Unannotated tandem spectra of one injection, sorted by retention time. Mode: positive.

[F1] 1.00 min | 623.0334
         MZ rel_int [%]
-----------------------
    287.952         5.8
    290.923         6.6
    329.964         6.7
    331.950        10.1
    333.955         5.9
    349.963         6.6
    351.960         7.8
    393.971        24.0
    413.979        15.9
    415.975        10.2
    455.989        10.7
    457.979         9.7
    475.998        27.1
    477.995        22.0
    540.007       100.0
    541.016        11.0
    558.017        27.5
    623.034        73.4

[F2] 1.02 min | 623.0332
         MZ rel_int [%]
-----------------------
    269.937         6.9
    309.951         7.8
    329.958         8.2
    331.957         9.9
    351.959         7.3
    393.969        16.1
    413.989        13.7
    415.975        16.6
    416.981         8.9
    455.984        16.2
    457.983        12.6
    475.993        11.9
    477.990        31.1
    540.005       100.0
    541.005        17.9
    558.017        34.7
    559.020         8.6
    623.036        76.5

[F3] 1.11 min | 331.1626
         MZ rel_int [%]
-----------------------
     70.060         9.9
     84.039        18.6
     86.092       100.0
    102.051        39.8
    116.068        23.7
    129.063         8.6
    130.093         7.6
    158.092        26.7
    172.063         7.6
    175.118        59.7
    181.062        12.8
    199.070        10.8
    217.081        54.9
    227.102        26.1
    231.098        11.5
    245.078        15.5
    287.134        12.3
    304.160        40.0

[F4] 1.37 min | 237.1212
         MZ rel_int [%]
-----------------------
     91.051         4.2
    103.050         7.1
    120.078       100.0
    121.081        12.8
    130.998        12.5
    164.987         4.7

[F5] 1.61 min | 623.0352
         MZ rel_int [%]
-----------------------
    290.935         7.4
    309.964         6.9
    331.956        12.9
    393.971        14.6
    394.969        10.9
    415.978        12.9
    455.986        12.0
    476.001        17.9
    477.991        18.3
    478.993         9.0
    540.007        88.0
    541.012         9.2
    542.028         7.7
    558.016        20.7
    623.030       100.0

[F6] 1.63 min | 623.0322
         MZ rel_int [%]
-----------------------
    125.987        12.8
    248.916         8.6
    329.957         7.9
    331.958        12.7
    351.967         7.9
    393.972        19.0
    413.980        18.0
    415.974        12.6
    455.985        29.2
    457.980         7.8
    475.994        27.2
    477.990        43.4
    540.005        89.7
    541.011        12.7
    558.012        43.9
    623.031       100.0

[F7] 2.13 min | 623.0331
         MZ rel_int [%]
-----------------------
    289.941        14.8
    290.007         8.4
    309.953        10.8
    331.957        16.9
    352.949        12.7
    373.968        10.0
    393.970        17.2
    413.968        10.2
    415.974        18.7
    455.990        15.0
    475.981        14.5
    476.991        11.2
    477.985        52.8
    540.010       100.0
    541.009        13.0
    558.017        49.3
    559.029         8.7
    623.029        85.3

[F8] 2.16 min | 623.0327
         MZ rel_int [%]
-----------------------
    289.943         6.1
    290.924         7.7
    309.953         7.1
    331.955         7.3
    351.961        11.8
    393.969        16.2
    395.968         6.5
    413.978        11.6
    415.972        11.2
    416.965         6.1
    455.993        13.1
    475.995        17.1
    476.994         7.8
    477.987        24.8
    478.991         6.4
    540.009       100.0
    558.014        28.9
    623.029        59.0

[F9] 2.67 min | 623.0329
         MZ rel_int [%]
-----------------------
    287.942         9.1
    329.956        11.4
    331.954        25.0
    351.964        10.3
    391.976         9.1
    393.975        41.2
    413.978        14.7
    415.975        15.1
    455.988        13.1
    475.998        40.2
    477.999        31.2
    478.973        14.3
    540.005       100.0
    558.016        38.8
    623.034        88.8

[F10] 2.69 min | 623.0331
         MZ rel_int [%]
-----------------------
    136.062         8.4
    247.930         9.5
    311.953         9.3
    331.965        10.8
    349.982        11.0
    351.961        10.8
    393.972        18.7
    413.984         9.7
    415.973        22.2
    455.983        14.2
    475.993        30.2
    477.988        36.2
    540.004        76.9
    541.011        15.8
    558.015        39.0
    623.033       100.0

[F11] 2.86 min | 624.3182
         MZ rel_int [%]
-----------------------
    157.094         2.6
    455.986         2.6
    475.993         3.5
    477.991         4.3
    540.005        13.9
    558.018         5.2
    622.030       100.0

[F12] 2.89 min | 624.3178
         MZ rel_int [%]
-----------------------
    157.095         2.1
    331.952         3.1
    393.971         2.7
    413.975         3.9
    415.973         3.6
    455.988         3.1
    475.993         6.4
    477.987        11.3
    540.006        14.8
    558.013         2.5
    622.030       100.0

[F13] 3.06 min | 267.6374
         MZ rel_int [%]
-----------------------
     70.063         7.4
     84.075        15.9
     85.081         5.5
     86.093         6.8
     93.042        16.2
    110.068       100.0
    115.078         6.3
    130.082         6.9
    209.081        12.0

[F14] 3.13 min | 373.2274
         MZ rel_int [%]
-----------------------
     72.075         5.4
     84.041        12.1
     84.077        64.4
     86.092        35.0
     88.036        12.8
    110.068        14.2
    129.099       100.0
    130.104        13.1
    136.073         6.2
    141.103         7.2
    156.099        25.6
    195.086         6.3
    201.123        45.0
    240.135        26.1
    243.170        10.0
    258.143         8.4
    260.196        11.5
    371.232         8.5

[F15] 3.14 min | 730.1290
         MZ rel_int [%]
-----------------------
     70.060        11.9
     98.056         9.9
    126.051        20.3
    127.083        25.9
    128.088         8.9
    129.098         8.4
    147.072        12.4
    155.079        55.1
    157.101        16.0
    195.110        10.8
    227.106         8.7
    244.130       100.0
    245.134        11.0
    252.132         8.2
    283.180        11.1
    331.163        10.7
    380.234        19.0
    454.231         8.0

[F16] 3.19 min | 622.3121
         MZ rel_int [%]
-----------------------
     70.059        16.7
     84.037        14.9
    129.099        15.8
    203.101        22.4
    211.143        10.8
    240.133         9.8
    289.943        15.4
    331.962         9.8
    391.977        10.3
    393.972        22.2
    401.165        10.0
    457.988        14.6
    475.996        23.1
    477.991        48.1
    540.007       100.0
    541.005        18.7
    558.023        30.3

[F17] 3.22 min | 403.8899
         MZ rel_int [%]
-----------------------
     70.060        18.4
     72.077        15.4
     84.077        28.3
     86.092        11.3
    110.067        89.2
    129.098        71.0
    164.117        18.4
    166.060        48.6
    209.138        31.7
    220.109        31.5
    223.154        18.3
    227.105        21.5
    237.133       100.0
    240.134        18.2
    251.152        32.2
    324.205        12.1
    350.217        24.7
    352.205        11.4

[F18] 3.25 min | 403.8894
         MZ rel_int [%]
-----------------------
     70.060        37.8
     84.040        12.3
     84.077        28.2
    102.050        14.8
    110.068        71.0
    129.099        79.2
    131.079        11.7
    159.075        14.7
    164.116        12.9
    166.059        77.3
    209.138        25.5
    220.108        29.7
    223.154        19.9
    237.134       100.0
    238.140        12.4
    240.133        20.3
    251.149        29.4
    350.220        39.3

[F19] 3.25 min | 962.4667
         MZ rel_int [%]
-----------------------
     84.040         8.5
     86.092         7.5
    101.067        11.7
    203.102       100.0
    204.103        10.5
    226.117         7.1
    283.140         7.5
    313.152        12.0
    314.139         7.7
    344.160         7.8
    371.166         9.2
    458.205         9.6
    643.294        12.0
    689.346        10.1
    773.373         8.0
    828.381        14.0
    829.381         8.7
    893.451         8.0

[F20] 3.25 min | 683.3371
         MZ rel_int [%]
-----------------------
     70.061        12.5
    110.068        26.5
    115.082        13.3
    127.086        17.3
    187.143       100.0
    188.145        26.1
    195.075         9.5
    215.141        42.2
    226.119        11.8
    243.129         8.7
    266.127        12.4
    325.183         9.6
    327.169        11.6
    344.181         9.8
    367.181         9.1
    464.223         9.3
    481.247         8.5
    592.279        12.5

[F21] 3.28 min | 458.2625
         MZ rel_int [%]
-----------------------
     70.060        21.5
     72.076         7.6
     84.039         4.3
     84.078        10.1
     86.093         5.9
    169.134         6.6
    215.139       100.0
    216.142        12.1
    235.097         4.5
    291.145        30.1
    292.151         5.2

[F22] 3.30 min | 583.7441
         MZ rel_int [%]
-----------------------
     70.058         3.0
     87.050         2.1
    101.067         2.8
    110.070         3.5
    129.099         2.7
    132.075         3.0
    155.078         2.5
    157.055         2.3
    175.071         3.0
    181.060         2.4
    215.138        12.7
    223.154         3.7
    243.107         4.2
    244.112         2.3
    291.146       100.0
    292.149        16.5
    357.197         2.7
    408.220         2.1

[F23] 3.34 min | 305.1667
         MZ rel_int [%]
-----------------------
     84.077        49.1
     86.091        43.0
     87.052         6.8
    110.066         6.9
    120.078        14.3
    121.080         6.0
    128.105         4.9
    129.099       100.0
    139.084         6.4
    167.081         5.1
    173.129        36.2
    174.130        10.4
    184.107        11.7
    209.093        11.9
    226.116        11.7
    244.132         8.5
    277.156         7.5
    294.179         9.1

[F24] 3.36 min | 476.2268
         MZ rel_int [%]
-----------------------
     84.040        14.3
     84.076        19.8
     86.092        48.7
    102.050        21.8
    110.065         8.8
    120.077        13.4
    129.101        29.2
    130.084         8.3
    136.074        15.1
    156.099        20.4
    159.076        14.3
    183.111        10.8
    184.097         9.7
    187.073        23.2
    199.070         9.4
    201.123       100.0
    202.126        14.2
    294.183        21.9

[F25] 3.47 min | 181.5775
         MZ rel_int [%]
-----------------------
    123.077         7.6
    153.051        14.6
    172.572        40.9
    180.033         5.7
    181.578       100.0

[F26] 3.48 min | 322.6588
         MZ rel_int [%]
-----------------------
     86.093         8.3
     93.040         5.3
    102.051         7.1
    110.068       100.0
    111.071        11.8
    120.077        13.0
    129.098         7.4
    152.080         5.9
    176.118        10.4
    225.099        11.3
    228.979         7.1
    231.126         7.1
    239.118         5.8
    246.982         6.3
    258.125         5.1
    265.138         6.1

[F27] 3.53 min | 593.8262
         MZ rel_int [%]
-----------------------
     84.039        38.4
     84.076        82.8
     86.092        26.1
    101.067        39.9
    102.051        24.4
    118.083        43.1
    129.098        51.4
    183.111        55.9
    197.164        21.5
    212.103        19.1
    229.118       100.0
    230.118        23.4
    242.150        24.3
    330.142        18.6
    370.248        24.2
    406.742        23.2
    455.336        28.4
    483.330        40.0

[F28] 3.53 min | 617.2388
         MZ rel_int [%]
-----------------------
     72.076         9.5
     84.040        19.4
     86.092        37.7
    101.068        13.1
    120.078        47.1
    166.085        51.3
    185.163       100.0
    186.168        13.4
    199.071        12.3
    213.159        28.9
    231.112        11.2
    276.135        14.1
    277.122        20.7
    286.103        18.3
    299.103        10.6
    314.101        12.2
    428.144        12.2
    432.137         9.6

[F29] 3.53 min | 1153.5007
         MZ rel_int [%]
-----------------------
    294.144        10.7
    432.138        21.0
    630.207         9.1
    644.291        29.0
    648.212        15.7
    682.273         9.5
    731.321        19.0
    739.293        13.5
    776.270         8.4
    842.356         9.1
    860.363        22.3
    861.363        12.5
    941.345        24.1
    942.351        10.5
    988.420        33.2
    989.430        13.4
   1136.474         8.9
   1153.495       100.0

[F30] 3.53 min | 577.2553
         MZ rel_int [%]
-----------------------
     84.039        36.7
     86.092        53.5
    101.067        28.7
    102.052        26.7
    120.078        78.4
    157.062        19.0
    166.084        81.1
    175.069        21.2
    185.163       100.0
    203.065        19.5
    203.106        19.2
    213.158        24.3
    230.075        29.3
    231.110        25.3
    276.136        27.0
    277.116        35.1
    317.112        18.9
    432.137        32.0

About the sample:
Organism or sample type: Homo sapiens
Acquired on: maXis
Extract: ethyl acetate and methanol
Clinical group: cystic fibrosis
Material: sputum
Method: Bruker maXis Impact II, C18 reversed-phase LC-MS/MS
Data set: Longitudinal CF Sputum Samples
